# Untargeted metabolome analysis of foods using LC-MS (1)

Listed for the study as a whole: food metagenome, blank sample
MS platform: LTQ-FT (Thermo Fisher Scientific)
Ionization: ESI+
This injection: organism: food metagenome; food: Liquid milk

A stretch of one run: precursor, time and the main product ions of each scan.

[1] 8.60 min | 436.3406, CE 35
278.522|4
391.072|100
394.523|2
395.149|5
427.991|6

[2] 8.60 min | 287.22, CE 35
125.041|52
161.041|20
174.839|13
183.040|23
186.947|29
199.124|100
212.805|9
223.139|42
225.084|41
240.890|42
245.898|66
269.031|41
271.858|13
275.071|44
278.194|47

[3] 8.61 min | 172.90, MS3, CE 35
114.869|12
116.978|100

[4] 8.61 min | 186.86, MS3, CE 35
96.840|8
109.128|5
114.843|36
124.894|58
142.842|37
145.923|100
158.930|3
163.886|3

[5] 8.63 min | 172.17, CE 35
59.976|3
112.960|11
126.020|4
130.956|100
148.982|4
152.088|10
154.136|5
155.081|2
158.041|6

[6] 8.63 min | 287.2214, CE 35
172.883|14
174.986|17
198.977|25
245.850|34
269.306|36
274.985|100
278.062|40

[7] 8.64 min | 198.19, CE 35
70.933|14
80.897|100
95.035|55
96.068|18
100.095|37
110.962|67
120.989|85
128.103|16
137.852|11
165.928|15
169.851|28
179.907|74
181.012|97

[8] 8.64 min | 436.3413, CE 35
141.110|2
260.846|2
279.151|3
376.800|2
391.057|100
391.666|4
418.347|6
419.388|1

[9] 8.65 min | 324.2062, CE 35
162.958|1
211.953|3
213.048|2
268.135|30
269.236|100
271.205|2
284.110|1
288.850|9
307.082|4

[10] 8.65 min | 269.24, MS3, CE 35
166.229|6
185.187|6
212.197|67
213.043|100
253.224|15

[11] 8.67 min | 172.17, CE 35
126.063|3
130.995|100
153.875|5

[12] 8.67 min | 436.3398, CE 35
365.245|11
391.177|100
395.267|8
419.074|10

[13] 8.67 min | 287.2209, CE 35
124.869|100
209.102|23
223.052|15
224.948|76
259.095|29
269.256|36

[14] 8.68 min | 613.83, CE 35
360.145|19
595.556|49
597.978|100

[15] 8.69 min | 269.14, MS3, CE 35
212.201|16
213.181|100

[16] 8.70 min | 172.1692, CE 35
125.866|5
130.876|100
144.079|5
151.018|3
154.081|15
155.165|6

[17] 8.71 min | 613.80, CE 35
461.067|100

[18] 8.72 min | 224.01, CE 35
158.095|4
166.138|2
178.005|13
182.023|3
182.943|100
192.911|2
198.842|4
200.846|13
203.126|33
203.930|12
206.207|10
207.046|40
208.101|6
212.020|5
218.258|18

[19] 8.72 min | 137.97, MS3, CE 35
69.039|17
109.880|100

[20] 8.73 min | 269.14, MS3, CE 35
183.966|1
184.895|1
212.234|37
213.131|100
241.102|3
253.235|11

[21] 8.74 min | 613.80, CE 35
217.441|100
358.092|48
581.281|55

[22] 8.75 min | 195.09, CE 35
89.079|8
97.043|2
122.006|2
132.921|10
138.005|100
139.157|2
149.036|7
153.905|22
163.151|1
176.993|15

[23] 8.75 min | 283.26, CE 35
93.078|5
95.077|11
109.045|4
123.035|6
137.022|4
141.083|4
149.158|11
151.126|23
163.172|9
171.219|4
176.794|3
197.095|3
205.066|3
209.025|10
213.112|4
223.853|5
237.098|13
240.223|5
241.863|41
247.205|36
265.286|100
266.103|3

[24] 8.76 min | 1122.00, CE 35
458.231|16
534.936|9
566.149|33
655.302|28
665.790|34
723.928|11
777.777|15
779.534|7
790.233|21
878.233|82
878.834|14
890.276|88
918.853|9
970.170|5
971.032|15
990.068|100
991.064|29

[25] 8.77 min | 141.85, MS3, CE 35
97.869|100
113.949|7

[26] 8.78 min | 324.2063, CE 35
212.014|3
268.139|100

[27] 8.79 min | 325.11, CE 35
144.940|1
150.196|1
191.102|1
213.011|4
225.212|2
259.005|3
260.979|1
268.171|56
269.231|100
271.232|5
288.765|10
299.342|4
311.135|2
319.957|6

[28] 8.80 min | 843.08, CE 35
825.141|100

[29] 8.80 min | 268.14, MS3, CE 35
121.130|1
212.030|100
212.652|2
252.212|4

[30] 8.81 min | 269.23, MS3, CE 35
166.876|1
185.219|2
188.835|1
212.048|29
213.091|100
224.980|2
252.003|6
253.249|10

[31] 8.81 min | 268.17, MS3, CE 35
212.164|100
213.023|3

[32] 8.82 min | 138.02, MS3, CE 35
68.998|5
109.848|100
110.917|8

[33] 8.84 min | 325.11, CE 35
126.999|1
162.919|3
213.180|2
222.904|1
241.258|2
251.179|2
252.977|2
259.097|1
268.137|30
269.146|100
271.088|4
283.952|5
288.832|10
294.925|2
306.968|4

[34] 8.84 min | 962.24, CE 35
641.476|100

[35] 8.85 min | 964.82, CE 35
724.682|24
936.540|100

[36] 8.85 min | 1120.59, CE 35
334.271|37
778.177|100
955.618|15

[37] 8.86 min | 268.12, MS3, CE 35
184.213|1
212.038|100
252.178|5

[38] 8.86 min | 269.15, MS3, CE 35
212.130|15
213.232|100
252.973|4

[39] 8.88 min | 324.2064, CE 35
212.206|2
268.142|100

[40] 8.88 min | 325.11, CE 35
206.948|2
212.046|5
212.945|1
214.140|1
228.967|1
258.853|5
262.079|1
268.146|78
269.277|100
271.056|5
284.006|1
288.857|14
307.049|6
317.206|4

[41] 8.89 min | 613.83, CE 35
197.152|100

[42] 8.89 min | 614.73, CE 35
210.574|73
298.057|88
479.654|76
493.822|100

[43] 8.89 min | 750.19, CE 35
395.814|8
491.318|30
673.458|100

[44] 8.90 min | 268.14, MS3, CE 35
183.873|1
212.056|100
252.262|4

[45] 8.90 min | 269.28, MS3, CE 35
182.921|4
212.125|31
213.107|100
253.136|14

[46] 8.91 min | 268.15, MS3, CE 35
184.227|2
212.050|100
212.994|9
226.205|3
252.106|9

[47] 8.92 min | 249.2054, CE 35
114.888|49
133.017|5
161.056|2
173.088|100
174.841|16
193.109|3
203.078|16
231.011|14

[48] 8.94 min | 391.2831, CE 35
113.941|2
148.940|100
149.907|30
166.858|30
168.016|10
260.137|19
260.926|23
261.986|26
279.348|30
280.129|60
318.025|7
338.951|3
345.949|17
351.078|26
369.981|4
372.056|13
373.997|25
375.221|22

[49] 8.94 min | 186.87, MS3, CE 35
97.025|22
114.936|29
124.901|44
131.016|2
142.358|18
142.988|38
145.928|100
163.893|2
172.010|2

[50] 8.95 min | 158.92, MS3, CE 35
96.868|100
114.899|30
117.967|2

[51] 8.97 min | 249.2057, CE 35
114.890|25
116.927|5
132.862|5
172.954|100
174.955|4
193.161|1
205.906|2
231.082|7

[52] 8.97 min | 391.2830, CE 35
100.867|25
120.900|5
148.879|100
149.910|11
167.058|10
168.082|22
258.031|3
261.301|6
279.192|11
280.080|29
350.667|6
351.336|14
375.077|8

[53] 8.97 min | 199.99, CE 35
158.944|100
187.885|1
191.054|2

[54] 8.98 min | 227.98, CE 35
186.871|100
198.120|2

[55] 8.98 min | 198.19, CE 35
83.046|24
92.977|14
94.972|17
96.867|100
100.020|55
106.993|8
109.984|11
110.926|30
113.984|21
120.900|6
125.162|7
135.129|7
142.165|33
152.164|18
155.818|10
156.882|41
179.985|57

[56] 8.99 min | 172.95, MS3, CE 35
58.928|8
97.053|15
114.944|41
116.888|100

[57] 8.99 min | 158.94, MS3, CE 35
96.883|100
114.918|32
117.895|3
128.707|2

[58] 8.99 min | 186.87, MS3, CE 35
96.920|12
115.110|10
124.881|53
142.838|84
145.942|100
169.089|8

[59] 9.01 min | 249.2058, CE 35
114.916|33
148.859|1
158.929|4
161.196|4
172.998|100
174.991|2
203.047|4
204.782|2
208.063|3
219.121|4
221.157|6
226.051|2
230.955|11

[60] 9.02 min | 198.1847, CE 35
68.979|18
80.923|31
82.986|100
86.047|19
92.996|37
95.003|22
95.985|15
96.939|96
98.004|9
106.990|70
110.957|28
113.969|16
121.037|18
125.161|14
128.038|19
135.145|12
138.994|26
156.947|57
161.126|10
162.977|36
169.844|10
180.048|84

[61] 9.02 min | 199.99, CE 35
110.958|1
158.919|100
181.814|4
191.091|1

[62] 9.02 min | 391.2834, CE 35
149.017|100
150.111|19
167.028|25
168.059|52
230.758|15
259.834|7
279.159|4
280.053|55
303.055|5
351.060|7
370.973|68
374.230|12
375.148|7

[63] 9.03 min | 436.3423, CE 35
149.135|4
260.115|8
381.301|6
390.188|19
391.111|100
392.223|3
395.035|11
400.191|4
416.066|10
418.072|3
427.194|5
